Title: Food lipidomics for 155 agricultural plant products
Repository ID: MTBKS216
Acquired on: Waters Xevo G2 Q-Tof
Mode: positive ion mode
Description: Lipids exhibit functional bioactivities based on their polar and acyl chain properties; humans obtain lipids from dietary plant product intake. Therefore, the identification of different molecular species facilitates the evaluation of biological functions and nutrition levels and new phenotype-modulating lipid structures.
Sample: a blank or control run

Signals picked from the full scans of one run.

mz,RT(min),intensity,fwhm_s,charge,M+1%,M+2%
199.171,9.34,3.2e2,4,-,-,-
132.103,9.34,2.4e2,1,-,-,-
920.841,9.34,1.8e2,3,-,-,-
427.379,9.35,4.4e2,2,-,-,-
824.773,9.35,3.5e2,2,-,-,-
905.836,9.35,3.3e2,1,-,-,-
338.344,9.35,3.1e2,3,-,-,-
326.383,9.35,2.0e2,2,-,-,-
810.764,9.35,1.7e2,2,-,-,-
419.299,9.37,2.6e2,2,-,-,-
419.322,9.37,2.0e2,3,-,-,-
279.163,9.37,3.2e2,3,-,-,-
158.155,9.37,2.3e2,3,-,-,-
185.119,9.37,1.9e2,1,-,-,-
137.108,9.38,2.9e2,1,-,-,-
866.829,9.38,2.8e2,3,-,-,-
155.110,9.38,2.6e2,1,-,-,-
141.000,9.38,2.1e2,1,-,-,-
207.159,9.38,3.9e2,2,-,-,-
904.851,9.38,2.3e2,3,-,-,-
128.110,9.39,3.8e2,3,-,-,-
892.854,9.39,1.9e2,2,-,-,-
392.291,9.39,3.6e2,3,-,-,-
139.120,9.39,3.5e2,2,-,-,-
142.123,9.39,3.0e2,1,-,-,-
139.046,9.40,2.8e2,2,-,-,-
251.131,9.40,2.0e2,4,-,-,-
810.736,9.40,1.7e2,2,-,-,-
427.385,9.41,3.8e2,4,-,-,-
427.371,9.42,4.9e2,7,-,-,-
219.180,9.42,2.4e2,3,-,-,-
155.120,9.42,5.9e2,1,-,-,-
946.861,9.42,2.4e2,2,-,-,-
450.356,9.44,2.6e2,3,-,-,-
251.125,9.44,3.7e2,1,-,-,-
156.140,9.44,2.8e2,3,-,-,-
151.093,9.44,2.2e2,2,-,-,-
153.126,9.45,2.1e2,1,-,-,-
279.090,9.45,1.9e2,3,-,-,-
142.127,9.45,4.1e2,2,-,-,-
